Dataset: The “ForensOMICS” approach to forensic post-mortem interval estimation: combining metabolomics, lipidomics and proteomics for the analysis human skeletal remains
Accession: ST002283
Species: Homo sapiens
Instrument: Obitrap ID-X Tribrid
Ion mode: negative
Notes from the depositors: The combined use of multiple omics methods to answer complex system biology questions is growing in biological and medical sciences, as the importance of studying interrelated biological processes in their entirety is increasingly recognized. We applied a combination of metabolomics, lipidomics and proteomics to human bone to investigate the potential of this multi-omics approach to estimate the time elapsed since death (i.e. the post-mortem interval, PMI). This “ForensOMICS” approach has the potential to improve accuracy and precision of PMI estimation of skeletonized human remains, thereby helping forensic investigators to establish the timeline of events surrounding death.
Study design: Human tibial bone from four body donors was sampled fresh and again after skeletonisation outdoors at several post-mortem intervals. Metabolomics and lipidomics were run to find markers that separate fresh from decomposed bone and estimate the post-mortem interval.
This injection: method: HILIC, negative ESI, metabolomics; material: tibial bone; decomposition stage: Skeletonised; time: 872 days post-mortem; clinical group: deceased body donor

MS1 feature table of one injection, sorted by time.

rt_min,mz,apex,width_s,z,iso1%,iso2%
3.17,803.533,5.6e4,6,-,-,-
3.18,676.477,3.0e5,12,1,51,-
3.18,425.337,5.8e4,5,-,-,-
3.19,597.450,7.8e4,30,-,-,-
3.19,566.472,6.1e4,3,-,-,-
3.21,706.459,8.7e4,16,-,-,-
3.21,478.352,8.3e4,7,-,-,-
3.21,700.477,5.6e4,7,-,-,-
3.22,359.294,1.4e5,3,1,29,-
3.22,789.406,5.6e4,14,-,-,-
3.23,481.351,6.9e4,8,-,-,-
3.23,396.289,6.7e4,10,-,-,-
3.23,586.325,5.1e4,8,-,-,-
3.25,442.352,2.0e5,6,1,32,-
3.25,437.362,1.9e5,6,1,27,-
3.25,432.383,1.1e5,7,-,-,-
3.25,675.390,1.1e5,17,-,-,-
3.25,459.343,1.0e5,4,-,-,-
3.25,600.436,5.7e4,11,-,-,-
3.25,469.351,4.8e4,3,-,-,-
3.25,772.374,4.6e4,5,-,-,-
3.26,521.383,1.7e5,3,1,38,-
3.26,597.583,1.6e5,11,-,-,-
3.26,643.455,1.1e5,15,-,-,-
3.26,432.323,1.1e5,4,-,-,-
3.26,517.346,6.2e4,5,-,-,-
3.26,652.483,4.6e4,5,-,-,-
3.27,1161.943,3.2e5,7,1,97,29
3.27,589.408,2.2e5,6,-,-,-
3.27,1169.947,1.5e5,11,1,67,47
3.27,892.612,1.1e5,9,-,-,-
3.27,445.258,7.6e4,10,-,-,-
3.27,625.421,5.1e4,7,-,-,-
3.27,1151.938,4.6e4,4,-,-,-
3.27,879.682,4.5e4,7,-,-,-
3.28,651.435,2.7e5,9,-,-,-
3.28,368.081,2.4e5,21,1,21,-
3.28,713.428,2.1e5,12,-,-,-
3.28,733.491,1.7e5,7,1,45,-
3.28,677.434,1.6e5,7,-,-,-
3.28,1039.834,1.1e5,9,1,88,65
3.28,611.441,9.5e4,8,-,-,-
3.28,724.438,8.4e4,16,-,-,-
3.28,1017.828,8.1e4,5,-,-,-
3.28,1191.975,7.9e4,7,-,-,-
3.28,673.401,7.6e4,4,-,-,-
3.28,507.349,7.5e4,5,-,-,-
3.28,997.787,7.0e4,6,1,78,-
3.28,747.505,6.1e4,6,-,-,-
3.28,775.442,5.1e4,5,-,-,-
3.28,712.517,4.8e4,4,-,-,-
3.29,593.292,1.1e5,7,-,-,-
3.29,642.454,9.7e4,17,-,-,-
3.29,885.678,7.9e4,25,-,-,-
3.29,530.369,6.1e4,12,-,-,-
3.29,781.419,5.4e4,16,-,-,-
3.30,593.304,1.2e5,9,-,-,-
3.30,638.461,9.4e4,12,-,-,-
3.30,772.484,4.9e4,10,-,-,-
3.30,679.496,3.2e5,6,1,20,-
3.30,1190.970,2.8e5,5,-,-,-
3.30,723.434,2.2e5,8,-,-,-
3.30,594.535,2.0e5,8,-,-,-
3.30,805.547,1.0e5,6,1,53,-
3.30,719.422,9.1e4,11,-,-,-
3.30,682.486,7.3e4,6,-,-,-
3.30,421.367,4.8e4,8,-,-,-
3.31,354.278,1.2e5,6,-,-,-
3.31,711.514,1.2e5,6,-,-,-
3.31,456.343,1.0e5,2,-,-,-
3.31,637.451,8.3e4,9,-,-,-
3.31,653.434,7.1e4,14,-,-,-
3.32,652.439,1.2e5,9,-,-,-
3.32,542.368,1.2e5,9,1,41,-
3.32,680.470,1.0e5,6,-,-,-
3.32,684.494,9.6e4,6,-,-,-
3.32,714.430,9.5e4,14,-,-,-
3.32,532.471,8.2e4,14,-,-,-
3.32,610.429,7.7e4,3,-,-,-
3.32,687.513,6.9e4,3,-,-,-
3.32,579.497,5.6e4,7,-,-,-
3.33,603.437,3.2e5,8,-,-,-
3.33,515.349,2.6e5,3,1,31,26
3.33,609.426,6.5e4,7,-,-,-
3.33,411.268,5.8e4,5,-,-,-
3.34,624.518,2.8e5,6,1,36,-
3.34,369.239,2.5e5,3,-,-,-
3.34,368.245,1.7e5,3,-,-,-
3.34,735.407,9.4e4,8,1,43,-
3.34,412.341,8.8e4,5,-,-,-
3.34,803.394,6.9e4,4,-,-,-
3.35,590.480,2.5e5,5,-,-,-
3.35,519.403,2.4e5,13,1,44,-
3.35,865.425,1.8e5,13,1,42,-
3.35,598.598,1.3e5,9,-,-,-
3.35,407.351,1.2e5,4,-,-,-
3.35,563.466,9.5e4,8,-,-,-
3.35,1173.942,9.4e4,9,1,69,-
3.35,461.361,9.2e4,7,-,-,-
3.35,411.346,7.5e4,3,-,-,-
